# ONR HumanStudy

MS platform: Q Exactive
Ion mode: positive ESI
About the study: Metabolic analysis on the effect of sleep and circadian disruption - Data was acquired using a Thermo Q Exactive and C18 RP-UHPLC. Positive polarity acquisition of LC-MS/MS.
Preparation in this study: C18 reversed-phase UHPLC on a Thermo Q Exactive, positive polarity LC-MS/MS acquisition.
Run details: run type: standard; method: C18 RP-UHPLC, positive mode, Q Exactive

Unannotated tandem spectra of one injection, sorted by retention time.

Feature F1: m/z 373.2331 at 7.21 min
mass <- c(90.9765, 158.9650, 327.2260, 328.2306, 329.2468, 373.2360)
relInt <- c(100, 3, 81, 15, 3, 17)

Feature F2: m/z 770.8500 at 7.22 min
mass <- c(90.9765, 158.9639, 226.9310, 226.9512, 294.9377, 362.9260)
relInt <- c(66, 74, 4, 100, 12, 11)

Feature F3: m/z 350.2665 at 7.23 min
mass <- c(53.9078, 57.0705, 90.9771, 103.9536, 304.2599, 305.2669, 311.1270, 350.2659)
relInt <- c(4, 6, 4, 4, 88, 10, 15, 100)

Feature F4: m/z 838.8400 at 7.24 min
mass <- c(73.0290, 90.9764, 158.9638, 226.9310, 226.9510, 227.9572, 294.9423, 362.9330, 382.7061, 430.9201)
relInt <- c(3, 58, 59, 8, 100, 5, 15, 14, 3, 3)

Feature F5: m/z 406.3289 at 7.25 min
mass <- c(71.0861, 89.0603, 90.9771, 126.1214, 135.0043, 184.8910, 203.0679, 360.3224, 361.3262, 406.3279)
relInt <- c(4, 4, 6, 4, 18, 7, 20, 91, 32, 100)

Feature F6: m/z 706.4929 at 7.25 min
mass <- c(57.0706, 73.0285, 89.0603, 162.9993, 231.0991, 291.2364, 306.2334, 327.0810, 383.1406, 384.1479, 414.9230, 433.8478, 439.2036, 440.2153, 495.2646, 496.2690, 551.3286, 552.3416, 607.3896, 608.4048, 663.4661, 664.4648)
relInt <- c(16, 31, 4, 6, 4, 5, 4, 13, 27, 5, 4, 4, 54, 16, 100, 24, 34, 17, 38, 18, 20, 8)

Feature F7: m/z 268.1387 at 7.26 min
mass <- c(73.0286, 89.0596, 90.9765, 98.9848, 133.0874, 158.9639, 195.1225, 223.1176)
relInt <- c(28, 5, 100, 3, 3, 28, 9, 4)

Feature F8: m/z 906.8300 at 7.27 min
mass <- c(90.9765, 158.9637, 226.9513, 274.1273, 294.9424, 352.3358, 362.9316, 391.0063, 430.9177, 799.4577)
relInt <- c(46, 60, 100, 4, 15, 3, 13, 4, 11, 5)

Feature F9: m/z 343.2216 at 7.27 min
mass <- c(89.0603, 90.9774, 104.0520, 107.9681, 145.8904, 167.0049, 176.7948, 299.2000, 343.2215)
relInt <- c(6, 22, 3, 18, 4, 3, 3, 21, 100)

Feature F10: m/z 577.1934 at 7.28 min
mass <- c(82.9684, 90.9774, 112.1323, 124.9734, 158.9651, 163.9322, 233.8483, 252.9601, 281.2326, 327.2264, 328.2338, 373.2324, 374.2442, 495.4329, 511.7124)
relInt <- c(5, 86, 5, 5, 10, 5, 6, 6, 6, 88, 23, 100, 25, 6, 6)

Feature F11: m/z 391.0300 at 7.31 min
mass <- c(57.0705, 71.0859, 90.9772, 120.9881, 132.8747, 147.9777, 149.0231, 150.0282, 158.9658, 167.0359, 255.0575, 256.0634, 314.8361, 350.2703, 362.0785)
relInt <- c(7, 14, 10, 10, 4, 4, 96, 5, 5, 5, 100, 9, 5, 9, 5)

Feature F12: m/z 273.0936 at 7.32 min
mass <- c(143.1002, 150.1044, 202.1553, 205.0466, 233.0770, 273.0936)
relInt <- c(1, 6, 1, 1, 2, 100)

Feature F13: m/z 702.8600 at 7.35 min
mass <- c(90.9765, 158.9638, 226.9311, 226.9512, 294.9378, 362.9254)
relInt <- c(75, 74, 5, 100, 15, 9)

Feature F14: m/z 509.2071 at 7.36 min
mass <- c(73.0290, 89.0602, 90.9765, 117.0268, 158.9650, 231.7993, 238.9102, 326.2182, 327.2258, 328.2357, 373.2322, 374.2419)
relInt <- c(3, 7, 84, 3, 12, 4, 4, 4, 100, 17, 82, 19)

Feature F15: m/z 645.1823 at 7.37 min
mass <- c(59.0226, 90.9765, 134.8401, 158.9650, 226.9534, 236.8424, 294.9606, 327.2264, 328.2343, 373.2319, 374.2429, 441.2245, 494.4194)
relInt <- c(4, 65, 5, 6, 7, 7, 6, 73, 20, 100, 28, 7, 5)

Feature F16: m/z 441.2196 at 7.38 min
mass <- c(59.0611, 73.0288, 90.9765, 158.9661, 267.8199, 327.2262, 328.2304, 361.1692, 373.2319, 374.2420)
relInt <- c(16, 3, 100, 14, 3, 76, 22, 4, 63, 15)

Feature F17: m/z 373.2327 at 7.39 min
mass <- c(90.9765, 327.2261, 328.2356, 373.2365)
relInt <- c(99, 100, 20, 23)

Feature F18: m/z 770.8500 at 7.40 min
mass <- c(90.9765, 158.9639, 226.9309, 226.9512, 294.9376, 362.9265)
relInt <- c(59, 59, 5, 100, 15, 11)

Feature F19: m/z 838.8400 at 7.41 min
mass <- c(73.0289, 90.9765, 158.9638, 226.9308, 226.9511, 294.9425, 362.9325, 430.9181)
relInt <- c(3, 61, 63, 5, 100, 15, 16, 8)

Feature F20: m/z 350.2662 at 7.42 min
mass <- c(90.9770, 95.0862, 283.0908, 304.2594, 305.2660, 311.1286, 311.2009, 350.2669)
relInt <- c(10, 6, 9, 100, 19, 24, 9, 96)

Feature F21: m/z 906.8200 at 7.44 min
mass <- c(83.9001, 90.9765, 158.9639, 226.9511, 240.1029, 294.9427, 362.9331, 555.2377, 737.0335)
relInt <- c(4, 45, 64, 100, 3, 14, 14, 3, 3)

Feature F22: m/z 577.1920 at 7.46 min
mass <- c(75.9786, 90.9765, 137.0048, 158.9650, 161.0900, 327.2262, 328.2344, 373.2325, 374.2416)
relInt <- c(5, 92, 5, 17, 5, 97, 28, 100, 25)

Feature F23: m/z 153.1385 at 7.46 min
mass <- c(88.0041, 89.0018, 90.0009, 97.0093, 98.0070, 100.0147, 101.0117, 109.0199, 111.0208, 111.0801, 112.0179, 112.0878, 117.9606, 140.9763, 153.1384)
relInt <- c(4, 7, 1, 2, 5, 2, 1, 1, 1, 1, 3, 2, 2, 1, 100)

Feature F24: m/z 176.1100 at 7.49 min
mass <- c(58.0657, 62.9825, 63.9249, 82.0534, 88.0222, 90.9771, 94.0528, 95.0612, 97.0770, 107.9678, 119.0502, 134.0711, 135.0790, 136.0876, 153.0907, 176.1077)
relInt <- c(5, 4, 4, 29, 21, 7, 4, 20, 5, 39, 7, 50, 100, 7, 5, 54)

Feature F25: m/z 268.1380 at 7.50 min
mass <- c(73.0285, 89.0598, 90.9765, 98.9839, 132.9871, 133.0861, 158.9638, 195.1226)
relInt <- c(28, 5, 100, 4, 4, 4, 34, 11)

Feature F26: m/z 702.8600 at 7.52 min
mass <- c(90.9765, 158.9639, 226.9311, 226.9512, 294.9373, 362.9265)
relInt <- c(74, 75, 5, 100, 12, 11)

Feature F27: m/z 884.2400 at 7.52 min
mass <- c(58.9231, 67.0039, 89.8941, 116.0932, 116.8663, 237.0788, 238.0829, 239.0760, 240.0812, 241.0771, 314.7983)
relInt <- c(6, 7, 7, 6, 6, 84, 53, 100, 36, 9, 6)

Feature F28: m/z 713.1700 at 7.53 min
mass <- c(90.0124, 90.9765, 158.9658, 241.2919, 327.2253, 328.2360, 366.3593, 373.2320, 374.2410, 386.1021, 387.2338, 424.2847, 507.2650, 544.7399, 651.5646)
relInt <- c(7, 66, 8, 9, 76, 15, 7, 100, 28, 7, 7, 8, 7, 7, 8)

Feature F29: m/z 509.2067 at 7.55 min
mass <- c(71.0861, 90.9765, 158.9651, 256.1488, 327.2261, 328.1981, 328.2342, 373.2316, 374.2414, 375.1022, 406.3426)
relInt <- c(5, 96, 7, 6, 97, 6, 21, 100, 19, 5, 5)

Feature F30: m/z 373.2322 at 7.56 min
mass <- c(90.9765, 158.9657, 238.9095, 327.2262, 328.2287, 373.2356)
relInt <- c(100, 5, 3, 100, 22, 23)

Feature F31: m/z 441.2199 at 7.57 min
mass <- c(59.0610, 85.1021, 90.9765, 158.9661, 169.8974, 230.9617, 258.2654, 260.8929, 327.2257, 328.2360, 373.2320, 374.2415, 402.4190, 411.9037, 433.3712)
relInt <- c(8, 4, 100, 17, 4, 4, 5, 4, 97, 22, 87, 19, 4, 4, 4)

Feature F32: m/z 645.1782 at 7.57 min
mass <- c(80.1154, 90.9765, 220.8928, 226.9540, 232.7847, 327.2256, 328.2314, 373.2319, 374.2414, 441.2282, 442.2335, 607.5047, 639.8805)
relInt <- c(5, 73, 5, 9, 6, 57, 17, 100, 27, 6, 7, 6, 6)

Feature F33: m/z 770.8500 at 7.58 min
mass <- c(90.9764, 158.9639, 226.9309, 226.9511, 294.9379, 362.9316)
relInt <- c(62, 68, 5, 100, 14, 12)

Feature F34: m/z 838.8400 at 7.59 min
mass <- c(90.9765, 158.9639, 226.9310, 226.9512, 294.9420, 362.9278)
relInt <- c(43, 48, 5, 100, 9, 7)

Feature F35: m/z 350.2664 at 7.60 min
mass <- c(57.9916, 70.9337, 90.9771, 283.0937, 304.2594, 305.2666, 311.1280, 311.2002, 350.2666)
relInt <- c(5, 6, 15, 10, 84, 10, 11, 8, 100)

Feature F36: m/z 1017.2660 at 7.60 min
mass <- c(73.0475, 91.0573, 93.0546, 167.0567, 225.0456, 237.0790, 238.0829, 239.0794, 285.0121, 286.0119, 299.0657, 300.0646, 301.0624, 302.0623, 355.0736, 356.0745, 357.0740, 358.0747, 359.0302, 360.0293, 361.0328, 362.0323)
relInt <- c(24, 100, 12, 8, 8, 50, 8, 22, 23, 9, 26, 9, 35, 9, 11, 22, 27, 11, 18, 9, 26, 7)

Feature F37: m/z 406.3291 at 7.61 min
mass <- c(59.0675, 90.9774, 135.0038, 184.8908, 202.0462, 203.0670, 302.3573, 304.9894, 360.3239, 361.3315, 406.3290)
relInt <- c(3, 5, 8, 9, 5, 13, 4, 4, 73, 18, 100)

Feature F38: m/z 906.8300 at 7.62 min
mass <- c(90.9714, 90.9764, 158.9638, 226.9307, 226.9512, 294.9410, 362.9317, 430.9174)
relInt <- c(5, 43, 58, 5, 100, 10, 12, 5)

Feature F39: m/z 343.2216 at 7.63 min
mass <- c(89.0600, 90.9773, 97.9339, 107.9680, 296.1890, 299.1969, 343.2222)
relInt <- c(11, 23, 4, 26, 5, 15, 100)

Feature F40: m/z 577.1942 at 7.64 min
mass <- c(51.9853, 54.0656, 90.9765, 128.0928, 227.9942, 288.1159, 327.2263, 328.2339, 373.2320, 374.2417)
relInt <- c(6, 5, 91, 6, 7, 9, 90, 27, 100, 16)

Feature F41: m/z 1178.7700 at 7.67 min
mass <- c(90.9765, 158.9638, 226.9303, 226.9511, 227.9586, 294.9377, 362.9260, 430.9131, 498.9112)
relInt <- c(31, 38, 5, 100, 3, 6, 14, 12, 4)
